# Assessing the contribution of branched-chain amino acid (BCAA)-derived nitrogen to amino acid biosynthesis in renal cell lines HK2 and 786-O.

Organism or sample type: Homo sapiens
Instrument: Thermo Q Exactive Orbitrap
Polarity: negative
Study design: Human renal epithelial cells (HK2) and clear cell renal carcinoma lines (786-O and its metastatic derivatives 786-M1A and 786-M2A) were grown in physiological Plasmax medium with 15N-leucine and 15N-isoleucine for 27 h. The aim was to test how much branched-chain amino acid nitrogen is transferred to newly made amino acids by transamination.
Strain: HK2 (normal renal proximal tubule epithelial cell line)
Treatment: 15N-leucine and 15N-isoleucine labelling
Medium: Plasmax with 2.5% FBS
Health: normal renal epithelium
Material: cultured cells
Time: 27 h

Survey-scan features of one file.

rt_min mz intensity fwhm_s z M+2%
11.54 201.037 2.6e5 10 - -
11.54 225.061 1.6e5 9 - -
11.54 235.013 1.3e5 9 - -
11.54 263.038 1.1e5 11 - -
11.54 142.050 9.7e4 57 - -
11.54 143.034 7.9e4 19 - -
11.54 166.022 7.9e4 53 - -
11.54 144.996 6.6e4 11 - -
11.54 190.972 6.5e4 7 - -
11.56 157.123 1.1e6 6 - -
11.56 146.017 9.2e5 11 1 -
11.56 238.127 2.1e5 37 - -
11.56 135.081 1.4e5 97 - -
11.56 396.113 1.3e5 18 - -
11.56 170.082 1.2e5 49 - -
11.56 346.055 1.2e5 20 - -
11.56 316.999 9.1e4 9 - -
11.56 323.028 8.4e4 19 - -
11.56 473.238 7.6e4 9 - -
11.58 105.936 6.3e5 14 - -
11.58 429.057 3.9e5 10 - -
11.58 283.029 2.8e5 14 - -
11.58 367.104 2.3e5 10 - -
11.58 188.092 1.7e5 13 - -
11.58 344.975 8.9e4 13 - -
11.58 172.142 7.7e4 50 - -
11.58 282.032 6.6e4 14 - -
11.58 644.020 6.6e4 11 - -
11.58 366.108 6.0e4 9 - -
11.60 146.017 9.6e5 11 1 -
11.60 165.019 8.2e5 84 - -
11.60 258.037 6.5e5 15 - -
11.60 125.900 3.2e5 11 - -
11.60 239.016 2.8e5 15 - -
11.60 203.067 2.4e5 16 - -
11.60 412.073 1.2e5 9 - -
11.60 189.076 1.2e5 28 - -
11.60 145.008 1.1e5 14 - -
11.60 650.037 1.1e5 16 - -
11.60 396.956 1.0e5 6 - -
11.60 199.969 9.1e4 12 - -
11.60 274.104 8.7e4 5 - -
11.60 210.016 8.3e4 9 - -
11.60 434.055 7.6e4 10 - -
11.60 171.041 7.4e4 18 - -
11.60 136.991 7.0e4 12 - -
11.60 184.061 6.8e4 19 - -
11.60 145.031 6.0e4 11 - -
11.62 628.055 5.9e5 13 1 10
11.62 361.006 4.9e5 11 1 -
11.62 174.946 3.0e5 9 - -
11.62 420.932 1.6e5 9 - -
11.62 360.010 1.4e5 10 - -
11.62 253.049 1.4e5 10 - -
11.62 438.984 1.0e5 10 - -
11.62 227.128 8.4e4 15 - -
11.62 384.911 7.8e4 7 - -
11.62 349.053 6.8e4 8 - -
11.62 318.978 6.8e4 9 - -
11.62 95.976 5.9e4 18 - -
11.64 120.980 4.7e5 6 - -
11.64 402.922 2.6e5 9 1 -
11.64 342.955 2.6e5 9 - -
11.64 228.957 2.3e5 8 - -
11.64 313.043 1.6e5 9 - -
11.64 393.094 1.5e5 9 - -
11.64 338.988 1.2e5 5 - -
11.64 380.026 1.2e5 8 - -
11.64 102.970 9.8e4 11 - -
11.64 315.011 9.1e4 5 - -
11.64 247.975 7.9e4 13 - -
11.64 201.016 7.4e4 7 - -
11.64 247.967 6.6e4 8 - -
11.64 476.073 6.4e4 5 - -
11.64 111.045 6.4e4 6 - -
11.64 289.994 6.0e4 6 - -
11.66 105.936 5.9e5 77 - -
11.66 170.996 5.4e5 46 - -
11.66 443.045 3.9e5 10 - -
11.66 265.985 2.7e5 11 - -
11.66 268.915 1.8e5 6 - -
11.66 654.081 1.8e5 9 - -
11.66 172.025 1.6e5 31 - -
11.66 632.099 1.5e5 9 - -
11.66 465.027 1.4e5 10 - -
11.66 111.008 1.3e5 7 - -
11.66 676.063 1.2e5 9 - -
11.66 130.062 1.2e5 11 - -
11.66 265.147 8.7e4 16 - -
11.66 154.965 6.3e4 11 - -
11.66 632.069 5.8e4 9 - -
11.66 217.071 5.8e4 13 - -
11.66 684.050 5.7e4 5 - -
11.68 103.999 7.3e5 29 - -
11.68 288.005 6.9e5 9 - -
11.68 272.002 2.7e5 15 - -
11.68 211.025 2.5e5 10 - -
11.68 365.982 1.5e5 9 - -
11.68 140.071 1.4e5 14 - -
11.68 487.009 1.1e5 13 - -
11.68 194.996 1.0e5 6 - -
11.68 250.020 9.1e4 9 - -
11.68 351.968 8.7e4 11 - -
11.68 415.076 7.5e4 14 - -
11.68 160.024 6.6e4 10 - -
11.68 198.958 6.0e4 7 - -
11.68 182.996 5.7e4 6 - -
11.71 273.037 1.3e5 10 - -
11.71 245.102 8.9e4 15 - -
11.71 253.992 8.0e4 13 - -
11.71 332.859 7.9e4 16 - -
11.71 152.986 7.9e4 9 - -
11.71 698.044 7.5e4 9 - -
11.73 613.139 8.5e5 13 1 -
11.73 233.077 4.3e5 6 - -
11.73 260.088 3.0e5 9 - -
11.73 229.011 3.0e5 13 - -
11.73 252.883 2.3e5 18 - -
11.73 171.066 2.3e5 53 - -
11.73 234.061 8.0e4 10 - -
11.73 244.118 7.8e4 9 - -
11.73 330.860 6.7e4 16 - -
11.73 306.988 6.7e4 6 - -
11.73 213.185 6.6e4 53 - -
11.73 173.045 6.1e4 43 - -
11.73 508.990 5.8e4 13 - -
11.75 254.881 2.9e5 16 - -
11.75 411.089 2.4e5 8 - -
11.75 80.917 2.2e5 30 - -
11.75 148.991 8.7e4 9 - -
11.75 273.890 6.2e4 9 - -
11.77 121.029 8.4e5 10 - -
11.77 235.953 6.3e5 13 - -
11.77 95.980 4.6e5 35 - -
11.77 78.919 1.7e5 45 - -
11.77 293.984 1.5e5 13 - -
11.77 219.061 1.1e5 11 - -
11.77 294.179 8.1e4 14 - -
11.77 359.119 7.5e4 9 - -
11.77 343.063 6.7e4 5 - -
11.77 255.880 5.6e4 9 - -
11.79 173.957 9.0e5 11 1 -
11.79 174.954 6.0e5 11 - -
11.79 96.977 3.8e5 19 - -
11.79 313.930 3.7e5 14 1 13
11.79 154.062 1.5e5 9 - -
11.79 94.983 7.7e4 13 - -
11.79 236.952 7.1e4 11 - -
11.79 399.948 6.6e4 10 - -
11.79 615.142 6.2e4 11 - -
11.79 118.918 5.9e4 21 - -
11.81 208.934 6.4e5 5 - -
11.81 192.911 4.9e5 10 - -
11.81 156.942 4.2e5 19 - -
11.81 117.928 4.2e5 8 - -
11.81 146.965 3.9e5 10 - -
11.81 196.903 3.4e5 11 - -
11.81 183.082 3.4e5 8 - -
11.81 162.959 3.2e5 13 - -
11.81 273.882 3.0e5 11 - -
11.81 125.899 2.9e5 13 - -
11.81 214.048 2.8e5 5 - -
11.81 132.867 2.4e5 5 - -
11.81 611.143 2.4e5 5 - -
11.81 99.926 2.4e5 9 - -
11.81 210.931 2.3e5 5 - -
11.81 184.967 2.1e5 64 - -
11.81 286.911 2.1e5 5 - -
11.81 122.967 2.0e5 20 - -
11.81 114.934 1.8e5 10 - -
11.81 118.051 1.7e5 11 - -
11.81 104.035 1.7e5 10 - -
11.81 350.860 1.6e5 11 1 -
11.81 166.957 1.6e5 18 - -
11.81 222.914 1.5e5 15 - -
11.81 94.993 1.5e5 5 - -
11.81 274.880 1.1e5 14 - -
11.81 118.927 1.1e5 5 - -
11.81 140.978 9.6e4 16 - -
11.81 154.036 8.1e4 10 - -
11.81 359.956 8.0e4 13 - -
11.81 126.905 7.8e4 48 - -
11.81 270.888 6.8e4 11 - -
11.81 145.061 6.6e4 5 - -
11.81 167.057 6.5e4 19 - -
11.81 206.949 6.2e4 10 - -
11.81 322.044 6.1e4 9 - -
11.83 121.029 7.6e5 5 - -
11.83 76.970 3.3e5 26 - -
11.83 164.035 2.5e5 14 - -
11.83 142.917 1.0e5 18 - -
11.83 140.919 9.7e4 15 - -
11.85 78.958 2.7e5 9 - -
11.85 233.923 2.4e5 10 - -
11.85 228.931 2.3e5 14 - -
11.85 310.901 2.0e5 10 - -
11.85 155.946 1.9e5 11 - -
11.85 234.921 1.4e5 10 - -
11.85 292.891 1.1e5 10 - -
11.85 132.923 7.6e4 14 - -
